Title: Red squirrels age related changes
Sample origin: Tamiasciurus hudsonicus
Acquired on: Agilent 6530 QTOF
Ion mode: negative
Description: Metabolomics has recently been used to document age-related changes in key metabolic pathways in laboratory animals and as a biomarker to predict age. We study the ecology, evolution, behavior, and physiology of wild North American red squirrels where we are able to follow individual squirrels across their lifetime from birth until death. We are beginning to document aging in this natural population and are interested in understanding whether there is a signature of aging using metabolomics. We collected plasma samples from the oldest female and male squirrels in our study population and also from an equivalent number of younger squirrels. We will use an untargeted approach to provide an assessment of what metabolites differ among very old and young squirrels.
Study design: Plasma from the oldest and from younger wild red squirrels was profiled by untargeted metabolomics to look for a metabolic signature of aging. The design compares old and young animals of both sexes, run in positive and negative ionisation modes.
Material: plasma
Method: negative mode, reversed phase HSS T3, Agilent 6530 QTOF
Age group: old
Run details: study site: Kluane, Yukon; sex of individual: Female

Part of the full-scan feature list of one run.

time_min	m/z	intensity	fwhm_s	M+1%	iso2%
25.54	892.541	1.8e3	6	63	31
25.55	874.580	8.5e3	6	48	-
25.55	814.598	1.8e3	5	70	-
25.57	830.604	3.8e3	3	-	-
25.57	882.617	1.8e3	25	-	-
25.57	676.566	1.6e3	6	49	55
25.57	686.594	2.0e3	6	34	16
25.58	980.577	1.7e3	7	59	-
25.58	207.923	1.5e3	11	-	-
25.59	726.546	8.4e3	5	47	-
25.59	836.619	2.3e3	4	49	44
25.59	794.539	2.2e3	6	68	-
25.60	834.579	4.0e3	5	50	-
25.61	902.567	2.3e3	5	46	43
25.61	980.586	1.9e3	5	54	-
25.62	912.595	5.0e3	6	53	-
25.62	884.599	2.3e3	6	-	-
25.62	728.552	1.9e3	8	-	-
25.62	163.898	8.2e3	14	-	-
25.62	121.905	2.3e3	14	-	-
25.62	155.865	1.9e3	9	-	-
25.63	119.908	6.3e3	14	-	-
25.64	830.597	4.5e3	3	-	-
25.64	131.047	1.8e3	28	-	-
25.64	348.949	1.6e3	7	-	-
25.64	925.589	1.5e3	5	-	-
25.65	153.869	2.9e3	8	-	-
25.66	840.611	6.1e3	5	56	20
25.66	908.600	1.5e3	5	63	-
25.67	614.528	4.8e3	5	42	42
25.67	958.553	1.5e3	3	-	-
25.67	968.581	4.1e3	4	59	28
25.67	892.564	1.8e3	4	45	-
25.68	829.642	3.4e3	7	-	-
25.68	962.567	1.8e3	14	60	-
25.69	624.557	8.9e3	5	40	9
25.70	129.936	8.8e3	57	-	-
25.70	919.557	3.3e3	13	-	-
25.70	147.927	2.5e3	8	-	-
25.70	872.680	1.6e3	3	62	-
25.71	494.290	2.9e3	8	28	-
25.72	885.559	3.5e3	20	-	-
25.72	990.752	5.7e3	6	67	30
25.72	509.289	3.6e3	10	-	-
25.72	102.939	2.0e3	5	-	-
25.72	740.529	2.0e3	7	-	-
25.72	604.463	1.8e3	10	-	-
25.72	773.553	1.7e3	7	50	37
25.73	918.554	5.0e3	13	-	-
25.73	920.565	1.5e3	14	-	-
25.75	731.560	1.8e3	5	33	-
25.75	747.554	1.5e3	6	-	-
25.77	904.544	1.5e3	12	-	-
25.78	796.551	2.4e3	7	63	28
25.79	902.597	3.2e3	13	-	-
25.82	968.582	4.5e3	9	53	24
25.82	890.568	4.0e3	9	57	46
25.82	986.553	1.7e3	14	65	-
25.84	923.647	3.0e3	6	66	17
25.84	845.634	2.9e3	6	52	41
25.85	830.597	2.0e3	36	-	-
25.86	958.555	1.7e3	10	-	-
25.87	102.943	2.2e3	7	-	-
25.87	159.947	1.9e3	58	-	-
25.91	875.678	1.8e3	5	54	-
25.92	395.391	3.2e3	4	29	-
25.92	395.388	2.7e3	6	36	-
25.93	885.586	2.1e3	4	-	-
25.94	173.958	3.9e3	34	-	-
25.95	817.642	5.6e3	7	55	16
25.95	627.476	3.8e3	5	35	45
25.95	807.612	1.5e3	8	53	44
25.97	173.926	6.7e3	34	-	-
25.97	918.574	1.9e3	12	-	-
25.98	926.610	9.2e3	10	54	22
25.98	994.598	3.1e3	14	58	-
25.98	984.567	1.6e3	16	-	-
25.99	848.595	5.8e3	14	52	46
25.99	944.572	2.1e3	14	76	-
25.99	861.586	1.8e3	12	-	-
26.00	916.583	2.7e3	16	61	-
26.01	885.570	2.0e3	2	-	-
26.02	207.836	1.7e3	32	-	-
26.03	362.946	2.3e3	57	-	-
26.03	820.605	1.5e3	8	54	-
26.04	888.569	1.5e3	44	54	-
26.05	700.608	3.2e3	8	46	16
26.05	885.556	2.0e3	13	-	-
26.06	786.556	5.0e3	6	66	25
26.07	690.580	5.7e3	6	41	41
26.07	843.658	4.0e3	6	61	-
26.08	850.617	1.8e3	3	-	-
26.09	207.923	2.2e3	244	23	46
26.12	670.600	4.7e3	7	46	-
26.12	660.571	7.8e3	6	40	45
26.12	828.657	3.0e3	6	47	-
26.12	914.604	2.2e3	7	77	-
26.12	102.943	2.2e3	13	-	-
26.13	818.629	2.9e3	6	55	63
26.14	506.290	2.8e3	21	-	-
26.19	727.517	1.7e3	6	-	-
26.20	663.522	5.2e3	5	38	-
26.20	726.617	2.3e3	6	50	-
26.23	812.571	4.3e3	7	67	30
26.23	716.596	3.1e3	7	59	65
26.23	792.611	3.0e3	7	51	-
26.25	854.669	1.7e3	7	-	-
26.26	844.656	3.3e3	7	47	-
26.27	846.627	5.5e3	8	60	-
26.27	728.560	2.7e3	6	52	-
26.27	884.629	1.9e3	9	-	-
26.27	885.572	1.8e3	7	-	-
26.28	159.946	1.7e3	7	-	-
26.29	782.563	3.1e3	5	67	-
26.31	686.588	1.5e3	5	47	66
26.35	520.304	2.0e3	19	38	-
26.35	771.395	1.6e3	23	-	-
26.37	102.933	2.9e3	4	-	-
26.38	102.953	2.3e3	4	-	-
26.38	101.024	2.8e3	70	-	-
26.39	289.919	1.7e3	25	-	-
26.39	303.900	1.5e3	14	33	-
26.45	887.571	2.1e3	59	-	-
26.46	886.609	3.1e3	7	-	-
26.46	954.604	1.5e3	7	-	-
26.47	818.628	9.5e3	7	54	15
26.47	808.599	1.9e3	8	60	-
26.47	164.920	1.8e3	18	-	-
26.48	821.631	7.9e3	8	49	-
26.48	967.635	4.1e3	8	56	22
26.48	889.616	3.9e3	8	55	46
26.48	917.606	3.4e3	7	64	-
26.48	957.608	1.8e3	9	67	66
26.50	730.576	6.9e3	6	45	16
26.50	961.620	1.4e3	8	54	-
26.51	823.629	3.3e3	8	45	16
26.52	798.563	1.9e3	8	-	-
26.55	102.942	2.5e3	16	-	-
26.57	750.536	2.3e3	6	65	27
26.58	654.560	2.9e3	6	44	44
26.58	664.589	1.8e3	6	48	-
26.58	834.624	4.6e3	7	58	17
26.58	218.955	1.9e3	48	-	-
26.60	902.612	1.6e3	8	62	-
26.62	915.634	4.0e3	8	62	61
26.63	943.624	4.1e3	8	60	29
26.63	734.557	2.3e3	14	-	-
26.63	860.674	1.9e3	7	30	-
26.63	987.635	1.6e3	8	63	-
26.63	993.652	4.8e3	8	56	24
26.63	630.560	4.0e3	5	45	46
26.63	726.536	2.9e3	6	67	26
26.63	640.589	2.9e3	5	46	-
26.65	743.583	6.3e3	12	56	19
26.65	983.622	2.3e3	9	-	-
26.65	714.624	1.6e3	6	43	-
26.66	733.554	4.1e3	13	-	-
26.67	735.555	2.0e3	14	-	-
26.67	874.696	1.5e3	6	61	-
26.68	704.596	2.4e3	7	56	48
26.68	800.571	2.5e3	7	53	33
26.69	173.926	4.6e3	8	-	-
26.69	173.958	2.6e3	8	-	-
26.70	680.576	2.0e3	6	-	-
26.73	768.564	3.5e3	7	49	-
26.73	832.640	1.8e3	10	-	-
26.74	776.551	2.4e3	7	61	28
26.76	164.924	1.8e3	3	-	-
26.78	629.491	4.4e3	6	46	40
26.78	555.443	2.7e3	6	37	-
26.78	630.504	1.7e3	4	-	-
26.78	289.919	1.5e3	8	-	-
26.79	928.627	2.7e3	12	53	-
26.79	164.919	1.6e3	13	-	-
26.83	173.930	4.8e3	8	-	-
26.83	738.534	6.1e3	7	59	23
26.83	860.639	5.8e3	12	59	-
26.83	642.560	5.7e3	8	44	43
26.83	652.589	3.0e3	7	44	13
26.83	850.615	1.5e3	12	-	-
26.84	102.939	3.0e3	6	-	-
26.85	102.945	2.4e3	5	-	-
26.88	847.642	1.5e3	9	-	-
26.89	753.526	1.9e3	8	53	-
26.91	710.631	6.0e3	6	53	20
26.93	794.566	1.8e3	4	68	-
26.94	173.957	2.7e3	6	-	-
26.95	173.929	4.5e3	4	-	-
26.95	862.644	1.5e3	8	-	-
26.98	115.921	2.6e3	118	-	-
26.98	303.898	1.6e3	75	-	-
26.98	230.872	1.5e3	11	-	-
27.00	102.941	2.7e3	21	-	-
27.00	321.210	1.8e3	42	-	-
27.00	231.931	1.5e3	12	-	-
27.01	731.538	2.4e3	8	49	-
27.01	713.354	2.1e3	48	-	-
27.03	741.565	1.9e3	10	70	-
27.03	479.320	1.8e3	31	-	-
27.03	102.934	3.1e3	11	-	-
